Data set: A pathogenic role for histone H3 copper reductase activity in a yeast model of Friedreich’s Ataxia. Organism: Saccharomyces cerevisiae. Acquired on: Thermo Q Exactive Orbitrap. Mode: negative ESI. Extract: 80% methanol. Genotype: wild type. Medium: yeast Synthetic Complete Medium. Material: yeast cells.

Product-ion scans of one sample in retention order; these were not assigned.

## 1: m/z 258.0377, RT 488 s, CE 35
78.9576 / 5 | 102.0545 / 29 | 110.9838 / 6 | 128.0338 / 33 | 146.0444 / 100

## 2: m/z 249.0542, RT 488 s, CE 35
86.0233 / 12 | 120.0109 / 9 | 127.0862 / 23 | 128.0338 / 100 | 153.0657 / 6 | 171.0762 / 42

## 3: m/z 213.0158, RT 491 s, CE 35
78.9575 / 26 | 96.9681 / 100

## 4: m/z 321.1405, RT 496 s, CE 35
102.0546 / 27 | 128.0338 / 32 | 146.0444 / 100

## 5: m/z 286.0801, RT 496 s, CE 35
78.9576 / 68 | 110.9838 / 100 | 131.0811 / 60 | 174.0871 / 9

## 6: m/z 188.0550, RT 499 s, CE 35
58.0284 / 7 | 59.0124 / 33 | 78.9575 / 46 | 100.0389 / 27 | 100.0753 / 28 | 102.0545 / 99 | 126.0545 / 11 | 128.0338 / 100 | 142.0860 / 5 | 144.0652 / 51 | 146.0443 / 13 | 170.0444 / 21 | 188.0553 / 16

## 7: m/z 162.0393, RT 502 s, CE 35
70.0284 / 5 | 87.0073 / 100 | 100.0389 / 36 | 116.0338 / 5 | 162.0394 / 57

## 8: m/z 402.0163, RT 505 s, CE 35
78.9575 / 59 | 88.0389 / 18 | 96.9680 / 7 | 115.0024 / 8 | 132.0287 / 100 | 158.9239 / 41 | 256.9620 / 6 | 257.9651 / 7

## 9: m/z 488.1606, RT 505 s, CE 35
102.0545 / 20 | 128.0338 / 26 | 146.0443 / 100

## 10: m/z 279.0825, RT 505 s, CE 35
88.0389 / 26 | 115.0022 / 10 | 132.0287 / 100 | 146.0444 / 6

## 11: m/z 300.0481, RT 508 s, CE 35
78.9575 / 100 | 96.9681 / 7

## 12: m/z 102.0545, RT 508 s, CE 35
51.5792 / 2 | 52.7328 / 1 | 59.5332 / 2 | 66.6210 / 2 | 67.2569 / 2 | 91.2657 / 3 | 95.7414 / 2 | 102.0545 / 100

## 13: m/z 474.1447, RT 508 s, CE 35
88.0389 / 18 | 115.0022 / 7 | 132.0287 / 100

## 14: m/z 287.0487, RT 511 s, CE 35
88.0389 / 16 | 115.0022 / 6 | 132.0287 / 100 | 172.0088 / 17

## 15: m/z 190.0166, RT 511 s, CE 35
68.0491 / 30 | 69.0524 / 29 | 84.0439 / 7 | 85.0279 / 13 | 85.0472 / 6 | 87.0072 / 18 | 111.0073 / 37 | 112.0389 / 67 | 113.0423 / 100 | 129.0177 / 6 | 173.0443 / 18

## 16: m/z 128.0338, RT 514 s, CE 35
82.0285 / 3 | 84.0439 / 1 | 85.0283 / 1 | 116.9419 / 1 | 128.0338 / 100

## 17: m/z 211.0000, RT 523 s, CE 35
78.9576 / 100 | 80.9618 / 4 | 96.9681 / 47 | 123.0548 / 5 | 134.0460 / 9 | 135.0546 / 5 | 167.0450 / 6

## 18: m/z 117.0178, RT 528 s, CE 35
73.0280 / 100 | 99.0072 / 11 | 117.0178 / 26

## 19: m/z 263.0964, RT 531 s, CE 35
147.0661 / 100

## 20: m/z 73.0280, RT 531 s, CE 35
73.0280 / 100

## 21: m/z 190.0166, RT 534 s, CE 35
68.0491 / 25 | 69.0524 / 26 | 78.9575 / 4 | 84.0441 / 6 | 85.0281 / 8 | 85.0473 / 5 | 87.0073 / 11 | 111.0073 / 24 | 112.0389 / 58 | 113.0423 / 100

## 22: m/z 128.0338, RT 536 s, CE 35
58.9922 / 1 | 82.0282 / 2 | 85.0281 / 5 | 101.0225 / 1 | 128.0338 / 100

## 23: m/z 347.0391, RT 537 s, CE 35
78.9575 / 100 | 96.0077 / 5 | 96.9681 / 40 | 113.0342 / 4 | 135.0297 / 17 | 150.9790 / 5 | 152.0141 / 5

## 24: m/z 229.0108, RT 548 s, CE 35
78.9575 / 43 | 96.9681 / 100 | 138.9786 / 16

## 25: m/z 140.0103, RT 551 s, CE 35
78.9575 / 100 | 96.9680 / 19 | 122.9054 / 46 | 122.9644 / 6 | 140.0103 / 5

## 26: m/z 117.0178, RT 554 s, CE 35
72.0076 / 7 | 73.0280 / 100 | 74.0232 / 7 | 99.0072 / 9 | 117.0178 / 28

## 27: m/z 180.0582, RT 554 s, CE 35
59.0124 / 42 | 71.0123 / 72 | 73.0280 / 26 | 78.9577 / 28 | 85.0280 / 28 | 87.0074 / 69 | 89.0116 / 65 | 89.0230 / 55 | 101.0228 / 63 | 118.9501 / 17 | 119.0223 / 21 | 136.9605 / 36 | 161.0441 / 21 | 163.0487 / 100

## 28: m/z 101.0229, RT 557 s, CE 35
57.0331 / 5 | 59.0124 / 98 | 60.0077 / 17 | 72.0076 / 100 | 74.0233 / 97

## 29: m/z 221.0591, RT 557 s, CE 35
120.0110 / 75 | 134.0266 / 100 | 221.0595 / 8

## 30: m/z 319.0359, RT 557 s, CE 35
78.9576 / 6 | 86.0234 / 5 | 96.9681 / 25 | 120.0110 / 59 | 134.0266 / 100 | 221.0592 / 60

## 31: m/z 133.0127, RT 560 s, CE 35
71.0124 / 41 | 72.9916 / 8 | 89.0229 / 8 | 115.0022 / 100 | 133.0128 / 39

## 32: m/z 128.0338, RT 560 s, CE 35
58.9925 / 1 | 82.0282 / 3 | 84.0440 / 1 | 96.0955 / 1 | 128.0338 / 100

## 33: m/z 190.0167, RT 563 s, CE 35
78.9576 / 18 | 85.0280 / 23 | 87.0072 / 60 | 111.0072 / 100 | 112.0392 / 13 | 113.0424 / 30 | 177.9898 / 11

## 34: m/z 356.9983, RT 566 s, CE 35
78.9575 / 21 | 96.9681 / 100 | 138.9787 / 6 | 168.9893 / 6 | 259.0217 / 12

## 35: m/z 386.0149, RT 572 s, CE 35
78.9575 / 100 | 96.9681 / 15 | 158.9241 / 50 | 256.9614 / 12 | 288.1304 / 6 | 368.0051 / 6

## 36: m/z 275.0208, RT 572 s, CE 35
71.0123 / 5 | 115.0022 / 59 | 145.0968 / 5 | 146.1006 / 4 | 159.0092 / 100 | 275.0209 / 42

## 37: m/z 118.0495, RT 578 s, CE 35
72.0076 / 87 | 74.0232 / 100 | 78.9575 / 8 | 118.0495 / 42

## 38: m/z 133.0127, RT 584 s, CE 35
71.0123 / 42 | 72.9916 / 9 | 89.0229 / 7 | 115.0022 / 100 | 133.0127 / 40

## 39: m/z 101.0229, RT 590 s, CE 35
57.0331 / 6 | 59.0124 / 27 | 59.0236 / 6 | 60.0076 / 37 | 72.0076 / 87 | 74.0233 / 100

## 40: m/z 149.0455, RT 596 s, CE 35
59.0126 / 33 | 73.9175 / 24 | 149.0457 / 100

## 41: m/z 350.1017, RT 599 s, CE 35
86.0233 / 30 | 120.0110 / 12 | 127.0862 / 22 | 128.0338 / 100 | 134.0266 / 69 | 153.0656 / 9 | 171.0761 / 56 | 221.0594 / 17

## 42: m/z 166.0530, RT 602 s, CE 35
68.9740 / 5 | 68.9945 / 8 | 78.9576 / 41 | 81.9516 / 38 | 81.9597 / 6 | 82.9595 / 7 | 96.9585 / 20 | 96.9682 / 100

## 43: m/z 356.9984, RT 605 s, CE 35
78.9575 / 18 | 96.9681 / 100 | 138.9787 / 6 | 168.9894 / 6 | 199.0001 / 8 | 259.0217 / 10

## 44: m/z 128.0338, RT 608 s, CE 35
58.9925 / 1 | 68.9943 / 1 | 82.0283 / 3 | 84.0443 / 1 | 128.0339 / 100

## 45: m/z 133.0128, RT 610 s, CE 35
71.0124 / 43 | 72.9917 / 8 | 89.0230 / 7 | 115.0022 / 100 | 133.0128 / 41

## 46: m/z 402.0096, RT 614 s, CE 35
78.9575 / 100 | 96.9681 / 4 | 110.0345 / 17 | 158.9240 / 51 | 272.9565 / 7 | 383.9991 / 5

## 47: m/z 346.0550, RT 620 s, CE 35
78.9576 / 100 | 96.9681 / 53 | 128.0334 / 4 | 134.0455 / 12 | 138.9787 / 4

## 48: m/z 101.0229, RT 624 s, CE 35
57.0331 / 9 | 59.0124 / 35 | 59.0236 / 9 | 60.0077 / 48 | 72.0076 / 90 | 74.0232 / 100

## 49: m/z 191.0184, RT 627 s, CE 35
85.0279 / 28 | 87.0073 / 51 | 111.0073 / 100 | 129.0177 / 8 | 191.0185 / 8

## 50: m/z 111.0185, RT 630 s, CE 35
78.9576 / 100 | 111.0186 / 29

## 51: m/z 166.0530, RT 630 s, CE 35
71.0124 / 77 | 78.9575 / 17 | 80.9637 / 18 | 81.9517 / 14 | 87.0076 / 6 | 96.9592 / 5 | 96.9683 / 7 | 150.9694 / 100

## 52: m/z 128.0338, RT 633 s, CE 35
58.9924 / 1 | 68.9943 / 1 | 82.0285 / 3 | 105.8619 / 1 | 123.0162 / 1 | 128.0338 / 100

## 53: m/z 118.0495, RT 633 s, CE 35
72.0076 / 89 | 74.0233 / 100 | 118.0495 / 41

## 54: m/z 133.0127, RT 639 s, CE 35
71.0124 / 43 | 72.9917 / 10 | 89.0229 / 8 | 107.0347 / 5 | 115.0022 / 100 | 133.0127 / 39

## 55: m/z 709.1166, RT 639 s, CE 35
74.0232 / 5 | 96.9585 / 100 | 128.0337 / 35 | 143.0446 / 47 | 160.0060 / 20 | 177.0326 / 7 | 179.0448 / 17 | 197.0555 / 6 | 210.0873 / 18 | 254.0774 / 28 | 272.0881 / 44 | 288.0652 / 7 | 304.0602 / 7 | 306.0757 / 50

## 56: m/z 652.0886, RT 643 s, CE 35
86.0232 / 10 | 96.9586 / 78 | 120.0110 / 12 | 128.0338 / 100 | 143.0447 / 33 | 153.0657 / 8 | 171.0762 / 38 | 179.0449 / 13 | 197.0557 / 8 | 210.0874 / 11 | 249.0543 / 20 | 254.0774 / 15 | 272.0883 / 32 | 304.0602 / 20

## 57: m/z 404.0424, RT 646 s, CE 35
96.9585 / 100

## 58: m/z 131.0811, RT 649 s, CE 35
70.0282 / 1 | 71.0124 / 1 | 83.0599 / 1 | 85.0754 / 1 | 87.0435 / 1 | 88.0389 / 12 | 113.0341 / 1 | 113.0704 / 1 | 114.0180 / 2 | 114.0541 / 1 | 115.0022 / 3 | 131.0811 / 100

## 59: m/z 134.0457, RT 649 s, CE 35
90.9697 / 1 | 92.0240 / 2 | 107.0348 / 9 | 116.0056 / 1 | 134.0457 / 100

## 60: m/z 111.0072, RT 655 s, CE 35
57.0332 / 21 | 66.0334 / 5 | 68.9943 / 100 | 69.0329 / 4 | 85.0281 / 21 | 86.0236 / 7
